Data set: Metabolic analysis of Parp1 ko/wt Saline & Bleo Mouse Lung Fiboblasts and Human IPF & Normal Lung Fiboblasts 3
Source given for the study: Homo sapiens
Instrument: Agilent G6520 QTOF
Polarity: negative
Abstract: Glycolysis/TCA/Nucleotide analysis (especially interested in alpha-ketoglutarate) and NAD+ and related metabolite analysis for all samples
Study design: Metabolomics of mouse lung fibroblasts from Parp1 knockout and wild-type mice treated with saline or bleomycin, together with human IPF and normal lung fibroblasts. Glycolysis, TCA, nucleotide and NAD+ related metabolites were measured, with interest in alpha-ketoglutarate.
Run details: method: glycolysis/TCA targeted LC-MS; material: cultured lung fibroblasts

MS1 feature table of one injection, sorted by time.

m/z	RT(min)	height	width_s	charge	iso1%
209.065	21.51	5.6e2	16	-	-
219.846	21.53	6.2e2	12	-	-
250.976	21.53	5.2e2	13	-	-
257.819	21.54	1.1e3	21	-	-
284.268	21.54	9.0e2	102	-	-
306.075	21.54	6.4e2	12	-	-
197.807	21.54	6.3e2	25	-	-
882.018	21.54	6.1e2	11	-	-
116.927	21.54	6.0e2	21	-	-
116.025	21.54	5.0e2	20	-	-
211.931	21.56	8.7e2	21	-	-
195.905	21.56	7.5e2	9	-	-
176.893	21.56	6.6e2	6	-	-
208.072	21.58	8.0e2	17	-	-
259.920	21.58	7.5e2	20	-	-
276.930	21.61	8.0e2	17	-	-
299.000	21.61	6.5e2	6	-	-
255.821	21.63	1.0e3	38	-	-
160.838	21.63	8.1e2	10	-	-
488.281	21.63	5.5e2	34	-	-
272.879	21.64	6.8e2	10	-	-
219.843	21.66	6.3e2	24	-	-
134.045	21.66	5.8e2	11	-	-
314.905	21.68	8.0e2	51	-	-
1008.003	21.68	6.2e2	14	-	-
274.050	21.68	5.9e2	4	-	-
299.005	21.68	5.7e2	9	-	-
162.838	21.68	5.6e2	27	-	-
1080.001	21.68	5.5e2	28	-	-
176.896	21.71	5.1e2	54	-	-
339.023	21.73	5.8e2	16	-	-
235.178	21.73	5.1e2	21	-	-
984.004	21.74	1.1e3	56	-	-
287.909	21.76	6.7e2	20	-	-
192.959	21.76	6.3e2	26	-	-
281.246	21.76	5.5e2	25	-	-
241.215	21.78	7.8e2	35	-	-
121.031	21.79	6.1e2	12	-	-
253.215	21.79	5.4e2	18	-	-
313.907	21.81	5.5e2	39	-	-
882.022	21.81	5.1e2	34	-	-
171.139	21.84	8.3e2	7	-	-
978.975	21.84	5.3e2	93	-	-
299.001	21.86	5.7e2	8	-	-
195.904	21.86	5.2e2	19	-	-
274.049	21.86	5.1e2	8	-	-
171.103	21.87	1.0e3	17	-	-
115.075	21.87	8.3e2	41	-	-
306.075	21.87	7.5e2	28	-	-
470.254	21.87	5.9e2	40	-	-
503.277	21.87	5.7e2	37	-	-
984.009	21.89	1.0e3	27	-	-
193.053	21.89	9.5e2	20	-	-
314.908	21.89	6.5e2	11	-	-
162.836	21.89	5.7e2	20	-	-
209.066	21.89	5.1e2	15	-	-
234.922	21.92	1.1e3	5	-	-
294.989	21.92	7.3e2	11	-	-
1007.991	21.94	6.9e2	18	-	-
135.894	21.94	5.9e2	12	-	-
173.076	21.94	5.8e2	41	-	-
332.916	21.96	1.1e3	37	-	-
693.969	21.96	4.9e2	19	-	-
208.071	21.97	9.5e2	35	-	-
311.905	21.97	7.5e2	14	-	-
186.972	22.01	5.7e2	36	-	-
112.984	22.01	5.2e2	12	-	-
171.101	22.02	7.4e2	13	-	-
257.819	22.02	7.2e2	18	-	-
257.927	22.02	7.2e2	8	-	-
372.972	22.02	5.8e2	7	-	-
129.091	22.02	5.6e2	38	-	-
1007.997	22.02	5.1e2	22	-	-
329.922	22.02	4.9e2	5	-	-
196.901	22.04	6.7e2	27	-	-
503.269	22.04	5.1e2	7	-	-
301.013	22.06	5.2e2	25	-	-
827.980	22.07	8.6e2	17	-	-
372.968	22.09	7.0e2	49	-	-
284.264	22.11	7.4e2	17	-	-
305.024	22.11	6.7e2	7	-	-
255.821	22.12	8.4e2	26	-	-
227.201	22.12	7.3e2	122	-	-
248.041	22.12	6.1e2	7	-	-
116.927	22.12	5.9e2	44	-	-
503.275	22.12	5.6e2	9	-	-
193.054	22.14	9.8e2	27	-	-
581.956	22.14	6.9e2	69	-	-
1080.009	22.14	6.0e2	22	-	-
272.883	22.16	7.8e2	37	-	-
294.996	22.16	6.7e2	14	-	-
433.292	22.17	5.1e2	18	-	-
968.000	22.19	1.1e3	347	-	-
314.904	22.21	9.3e2	26	-	-
276.929	22.21	6.3e2	28	-	-
274.051	22.21	5.1e2	31	-	-
211.929	22.22	6.4e2	32	-	-
248.045	22.26	9.5e2	21	-	-
257.816	22.26	6.4e2	11	-	-
197.807	22.26	6.1e2	28	-	-
171.103	22.26	5.6e2	5	-	-
241.218	22.29	9.8e2	19	-	-
257.927	22.29	7.4e2	9	-	-
1007.999	22.29	6.8e2	66	-	-
195.034	22.29	5.7e2	13	-	-
270.937	22.31	6.2e2	20	-	-
121.032	22.34	6.9e2	25	-	-
364.888	22.36	1.1e3	59	-	-
196.905	22.36	5.6e2	17	-	-
209.066	22.37	6.1e2	48	-	-
135.893	22.37	6.0e2	36	-	-
195.030	22.37	5.3e2	11	-	-
306.073	22.39	8.1e2	37	-	-
192.956	22.39	6.6e2	50	-	-
171.136	22.41	8.1e2	28	-	-
195.906	22.41	6.5e2	36	-	-
313.908	22.41	5.4e2	13	-	-
709.942	22.41	5.2e2	86	-	-
983.997	22.42	1.0e3	7	-	-
325.016	22.42	7.0e2	39	-	-
270.940	22.42	5.3e2	7	-	-
241.215	22.44	6.9e2	15	-	-
177.039	22.44	5.9e2	30	-	-
241.218	22.45	6.3e2	14	-	-
271.081	22.45	5.5e2	7	-	-
219.843	22.45	5.4e2	19	-	-
305.020	22.45	5.4e2	5	-	-
882.022	22.47	6.0e2	33	-	-
366.879	22.47	5.3e2	12	-	-
728.999	22.47	5.1e2	11	-	-
693.973	22.47	5.0e2	32	-	-
332.913	22.49	8.9e2	28	-	-
311.908	22.49	7.4e2	13	-	-
177.035	22.49	7.0e2	12	-	-
281.248	22.49	5.0e2	25	-	-
263.052	22.50	9.0e2	31	-	-
306.077	22.50	8.6e2	18	-	-
116.969	22.50	7.7e2	19	-	-
257.820	22.50	7.0e2	18	-	-
1080.017	22.50	5.0e2	6	-	-
257.921	22.52	8.2e2	20	-	-
263.050	22.54	6.2e2	6	-	-
212.928	22.54	5.5e2	51	-	-
186.972	22.55	6.0e2	28	-	-
162.837	22.55	5.6e2	68	-	-
121.031	22.55	5.4e2	30	-	-
503.272	22.55	5.2e2	13	-	-
197.805	22.57	6.2e2	32	-	-
372.970	22.57	5.1e2	16	-	-
196.900	22.59	7.3e2	9	-	-
1010.021	22.60	6.7e2	110	-	-
581.963	22.60	6.5e2	4	-	-
129.092	22.62	6.7e2	20	-	-
160.840	22.64	4.9e2	68	-	-
112.984	22.65	5.6e2	30	-	-
174.057	22.65	4.9e2	56	-	-
259.920	22.67	7.2e2	35	-	-
366.884	22.67	6.2e2	27	-	-
248.043	22.70	8.6e2	35	-	-
116.928	22.70	8.5e2	16	-	-
325.014	22.74	7.6e2	19	-	-
272.882	22.75	1.0e3	26	-	-
270.941	22.77	5.0e2	9	-	-
176.894	22.80	6.1e2	15	-	-
978.975	22.80	5.5e2	67	-	-
116.971	22.82	7.1e2	7	-	-
866.003	22.82	4.9e2	11	-	-
257.925	22.84	9.0e2	18	-	-
241.215	22.84	7.7e2	20	-	-
276.931	22.85	5.6e2	20	-	-
129.089	22.85	5.2e2	10	-	-
263.052	22.89	7.9e2	24	-	-
331.914	22.90	5.3e2	21	-	-
263.055	22.92	8.3e2	13	-	-
212.925	22.92	5.7e2	12	-	-
143.106	22.94	7.2e2	36	-	-
211.930	22.94	6.5e2	25	-	-
195.904	22.94	5.1e2	53	-	-
332.913	22.95	8.7e2	4	-	-
171.100	22.95	8.5e2	20	-	-
470.252	22.95	6.1e2	49	-	-
195.811	22.95	5.2e2	27	-	-
337.894	22.95	4.9e2	9	-	-
176.894	22.97	5.0e2	6	-	-
259.918	22.99	8.1e2	10	-	-
306.077	22.99	6.5e2	27	-	-
209.068	23.00	6.5e2	8	-	-
311.907	23.00	5.3e2	17	-	-
982.722	23.00	4.9e2	12	-	-
208.070	23.02	9.1e2	48	-	-
208.074	23.03	8.8e2	13	-	-
332.916	23.03	6.8e2	12	-	-
958.226	23.05	6.7e2	9	-	-
197.807	23.05	6.2e2	57	-	-
116.927	23.05	6.1e2	25	-	-
177.042	23.05	5.4e2	10	-	-
294.991	23.05	5.4e2	17	-	-
287.911	23.07	6.2e2	36	-	-
257.921	23.10	7.8e2	8	-	-
325.017	23.10	6.1e2	44	-	-
